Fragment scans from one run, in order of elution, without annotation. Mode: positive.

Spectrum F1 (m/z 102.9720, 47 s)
79.019  196, 84.959  1000, 85.000  97, 85.025  60,
85.053  66, 102.970  598

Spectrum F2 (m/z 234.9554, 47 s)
175.936  624, 192.961  853, 198.931  1000, 211.963  612,
212.259  65, 216.940  935, 225.072  341

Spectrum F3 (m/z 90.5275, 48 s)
88.523  1000

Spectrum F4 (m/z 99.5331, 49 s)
79.018  467, 80.985  219, 88.009  256, 88.023  1000,
97.028  325

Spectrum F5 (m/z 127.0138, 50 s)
97.064  814, 99.003  938, 100.990  910, 102.975  627,
105.002  704, 105.020  689, 105.039  152, 108.998  807,
111.026  200, 120.982  779, 127.013  1000

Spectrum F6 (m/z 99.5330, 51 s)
80.991  137, 88.025  1000, 91.023  180, 97.029  272

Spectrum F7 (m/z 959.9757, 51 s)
700.188  75, 760.696  44, 769.665  81, 789.685  26,
813.256  48, 841.595  62, 843.668  42, 845.999  62,
862.671  88, 863.601  47, 872.622  54, 880.679  35,
917.621  57, 924.626  43, 950.508  52, 958.023  35,
958.366  64, 959.962  1000

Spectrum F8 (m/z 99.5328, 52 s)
79.018  267, 88.025  1000, 90.528  272

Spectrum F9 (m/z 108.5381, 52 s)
92.186  60, 96.002  69, 98.511  1000

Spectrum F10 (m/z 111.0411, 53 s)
74.977  551, 88.024  1000, 96.918  392, 100.030  430,
100.122  309, 105.981  76, 111.045  332

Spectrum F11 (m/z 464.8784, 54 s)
296.843  283, 314.853  464, 330.385  281, 332.860  236,
349.860  274, 349.893  338, 350.871  302, 368.682  205,
368.880  388, 392.837  526, 400.812  209, 401.854  248,
410.846  500, 428.853  736, 446.861  774, 447.862  276,
448.861  245, 464.878  1000

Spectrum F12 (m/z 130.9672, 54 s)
86.095  1000, 113.962  315

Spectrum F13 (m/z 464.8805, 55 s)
307.104  143, 314.854  169, 332.868  189, 350.875  325,
353.361  144, 368.889  374, 374.834  156, 378.886  156,
386.894  284, 392.830  182, 394.884  160, 410.840  190,
428.855  324, 429.853  238, 446.864  637, 447.868  344,
448.087  164, 464.880  1000

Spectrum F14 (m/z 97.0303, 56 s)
97.009  1000

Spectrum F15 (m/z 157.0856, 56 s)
97.955  31, 97.991  64, 104.032  112, 115.973  208,
120.980  121, 125.008  20, 133.977  106, 139.110  17,
142.985  203, 143.988  127, 145.039  79, 152.950  67,
157.083  1000

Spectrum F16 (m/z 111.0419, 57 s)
83.011  91, 90.528  347, 97.028  233, 98.513  245,
99.531  1000

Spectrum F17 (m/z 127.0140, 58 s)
76.944  49, 89.959  150, 102.967  438, 113.021  345,
118.007  912, 118.997  323, 120.979  314, 122.959  292,
127.015  1000

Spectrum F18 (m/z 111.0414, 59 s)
88.025  1000, 91.029  633, 97.029  702, 100.031  225

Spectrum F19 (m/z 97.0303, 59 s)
89.941  1000

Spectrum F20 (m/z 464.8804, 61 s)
254.876  187, 314.855  247, 332.865  230, 350.876  188,
354.139  197, 370.880  281, 374.818  188, 375.817  199,
392.841  181, 410.843  468, 412.851  212, 428.847  378,
429.846  316, 430.849  226, 430.878  257, 446.866  1000,
448.875  221, 464.875  632

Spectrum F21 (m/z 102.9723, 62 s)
84.961  1000, 85.989  203, 88.022  172, 99.025  122,
100.030  195, 102.971  729

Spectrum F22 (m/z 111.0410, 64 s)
79.016  32, 88.025  1000, 91.027  307, 92.023  295,
97.030  775

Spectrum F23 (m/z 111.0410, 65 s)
74.980  325, 79.018  497, 88.022  1000, 97.034  692,
100.032  663, 101.849  284

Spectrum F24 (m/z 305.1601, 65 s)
111.118  108, 115.077  27, 178.837  23, 215.896  145,
218.089  92, 235.894  101, 240.896  122, 250.914  65,
279.112  77, 284.282  23, 285.278  83, 303.162  34,
305.157  1000

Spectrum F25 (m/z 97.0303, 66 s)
79.001  1000

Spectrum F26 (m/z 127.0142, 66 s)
90.948  632, 96.033  923, 98.993  1000, 108.962  803

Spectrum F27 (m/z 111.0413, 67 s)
74.976  42, 88.024  1000, 97.028  274, 100.032  408,
111.041  182

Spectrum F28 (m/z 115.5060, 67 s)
84.956  256, 104.907  329, 106.498  622, 115.505  1000

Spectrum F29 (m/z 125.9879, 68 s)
84.961  373, 88.935  268, 97.009  386, 99.007  452,
106.964  412, 106.999  1000, 107.030  421, 107.955  197,
107.975  325, 108.986  263, 117.017  311

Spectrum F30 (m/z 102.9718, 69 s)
84.961  1000, 85.119  72, 97.026  55, 99.026  143,
102.972  376

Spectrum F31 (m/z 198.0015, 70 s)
120.980  277, 135.958  453, 155.065  391, 173.073  65,
174.976  785, 184.957  319, 192.979  257, 194.908  260,
195.132  153, 198.004  1000

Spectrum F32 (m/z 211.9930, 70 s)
87.047  264, 96.998  253, 124.973  374, 162.011  181,
170.971  399, 172.969  1000, 173.037  103, 173.967  37,
177.013  230, 195.125  374, 200.998  276, 206.983  264,
211.989  161

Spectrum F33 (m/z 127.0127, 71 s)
87.954  609, 89.963  989, 99.012  1000, 118.009  690,
119.008  723, 120.982  103

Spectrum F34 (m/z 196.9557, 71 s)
84.976  214, 102.970  96, 151.049  292, 172.971  271,
174.971  1000, 176.984  563, 177.122  96, 177.979  275,
192.985  231, 194.912  218, 195.106  65

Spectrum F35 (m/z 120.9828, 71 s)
79.018  163, 84.962  1000, 102.971  553, 104.972  53,
120.981  327

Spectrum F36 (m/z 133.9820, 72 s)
115.968  1000, 116.000  396, 126.895  189

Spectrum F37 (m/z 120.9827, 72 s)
84.961  1000, 97.008  43, 102.973  548, 120.982  674

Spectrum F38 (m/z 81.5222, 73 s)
79.014  117, 79.064  1000

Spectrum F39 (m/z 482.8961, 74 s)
167.931  263, 296.842  256, 332.858  300, 366.866  246,
368.878  288, 392.835  365, 405.866  267, 411.848  416,
417.826  240, 428.852  460, 430.869  356, 431.821  260,
444.822  244, 446.855  563, 463.847  307, 464.872  1000,
466.879  295, 467.860  228

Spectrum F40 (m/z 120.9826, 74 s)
84.960  1000, 88.025  99, 97.030  122, 102.971  624,
103.973  47, 104.008  42, 120.980  331

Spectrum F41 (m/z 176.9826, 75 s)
125.000  124, 140.961  182, 141.954  165, 142.988  187,
145.998  48, 158.961  178, 174.992  91, 176.979  1000

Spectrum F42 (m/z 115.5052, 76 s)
114.027  1000, 115.095  786

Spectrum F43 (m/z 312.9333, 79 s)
225.888  129, 255.115  217, 258.891  109, 272.896  219,
275.929  157, 275.983  146, 276.872  208, 276.905  523,
276.933  124, 287.932  144, 294.929  412, 295.922  245,
299.907  174, 301.901  182, 310.902  178, 310.924  174,
311.212  193, 312.930  1000

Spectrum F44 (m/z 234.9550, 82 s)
176.902  58, 180.918  55, 191.064  57, 198.936  90,
199.928  47, 200.936  66, 202.956  73, 207.035  114,
207.260  10, 216.939  108, 216.971  52, 219.136  58,
225.944  77, 234.952  1000

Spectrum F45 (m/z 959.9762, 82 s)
561.268  117, 799.655  48, 816.647  22, 817.623  94,
820.703  38, 906.608  38, 921.663  17, 957.709  71,
959.962  1000

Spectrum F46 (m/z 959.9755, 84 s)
271.916  98, 492.070  96, 713.791  48, 736.609  84,
759.143  42, 824.190  117, 825.654  85, 847.710  45,
856.079  80, 923.124  76, 959.974  1000

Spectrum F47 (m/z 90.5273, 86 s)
79.018  716, 88.025  1000

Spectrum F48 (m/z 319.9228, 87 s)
102.976  506, 194.904  335, 205.922  370, 214.927  210,
223.929  537, 226.894  319, 236.935  377, 241.937  712,
252.873  214, 260.920  1000, 264.905  401, 272.916  327,
279.918  471, 282.922  350, 291.903  339, 297.905  393,
299.900  272, 310.938  529

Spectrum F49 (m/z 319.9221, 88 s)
166.933  354, 194.911  329, 196.915  333, 205.927  313,
212.930  659, 214.937  482, 232.936  385, 233.902  321,
241.939  1000, 253.911  382, 270.887  374, 272.892  374,
281.888  337, 290.905  361, 297.106  321, 299.899  438,
308.916  586, 309.913  321

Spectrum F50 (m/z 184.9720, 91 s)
84.960  446, 84.979  205, 94.028  223, 116.980  168,
125.985  186, 130.967  164, 133.979  611, 138.816  236,
142.986  666, 143.996  304, 148.974  316, 153.056  321,
154.960  264, 162.013  198, 167.003  220, 172.966  184,
175.005  177, 184.970  1000

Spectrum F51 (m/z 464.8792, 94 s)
286.862  548, 310.377  471, 332.868  524, 352.355  509,
356.813  548, 357.817  1000, 358.812  466, 361.393  471,
392.838  769, 393.840  875, 396.823  673, 410.844  639,
414.937  529, 418.834  601, 428.859  562, 429.857  730,
434.853  538, 446.856  990

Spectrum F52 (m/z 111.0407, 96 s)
78.004  196, 79.018  1000, 87.001  317, 88.025  411,
89.927  44, 96.012  183, 100.034  426

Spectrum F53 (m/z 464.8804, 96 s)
281.900  266, 300.863  247, 314.853  460, 366.881  213,
368.889  341, 374.832  293, 386.794  274, 386.910  243,
392.824  343, 410.837  554, 418.843  213, 428.858  575,
428.912  287, 429.365  236, 434.805  303, 446.862  1000,
447.877  496, 448.858  328

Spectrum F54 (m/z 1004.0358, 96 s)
84.908  128, 453.339  101, 797.669  65, 800.669  108,
865.147  99, 872.641  57, 936.099  113, 941.588  72,
943.989  1000, 944.094  87, 944.297  123, 944.992  281,
945.077  101, 945.155  45, 951.858  40, 952.659  137,
964.000  128, 1000.960  89

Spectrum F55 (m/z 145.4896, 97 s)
85.964  164, 99.004  280, 102.973  338, 102.987  378,
110.013  709, 125.000  324, 125.851  156, 126.998  396,
128.020  1000, 128.971  305, 133.976  662, 135.980  545,
142.977  316

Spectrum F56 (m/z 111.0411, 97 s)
87.001  546, 88.024  1000, 99.015  624, 100.030  701,
105.018  546

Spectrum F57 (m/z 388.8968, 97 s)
257.853  363, 274.883  433, 296.843  491, 316.847  444,
318.865  634, 329.887  319, 330.871  401, 332.865  386,
336.892  281, 338.894  784, 345.882  406, 349.896  386,
354.891  409, 359.246  681, 368.889  447, 370.878  521,
372.903  354, 388.892  1000

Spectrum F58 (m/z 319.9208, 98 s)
194.908  341, 197.914  208, 202.949  420, 205.871  304,
213.938  372, 215.886  263, 223.933  1000, 230.932  229,
239.939  355, 241.937  563, 250.938  396, 269.930  331,
297.897  116, 298.894  276, 300.897  396, 302.990  304,
307.901  181, 317.915  256

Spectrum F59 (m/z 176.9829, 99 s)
106.991  183, 124.976  257, 125.004  371, 141.966  50,
158.004  126, 158.972  136, 159.969  222, 174.984  196,
176.981  1000

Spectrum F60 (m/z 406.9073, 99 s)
198.928  427, 230.850  392, 232.936  953, 242.937  388,
274.887  405, 324.233  414, 334.866  677, 341.868  435,
351.373  561, 352.869  461, 354.885  474, 359.880  1000,
370.880  789, 371.932  375, 386.899  750, 388.892  737,
389.899  608, 392.196  435

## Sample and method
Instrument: maXis
Sample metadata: method: C18 reverse phase, ESI positive, maXis; run type: blank
Project: Shiseido skin samples
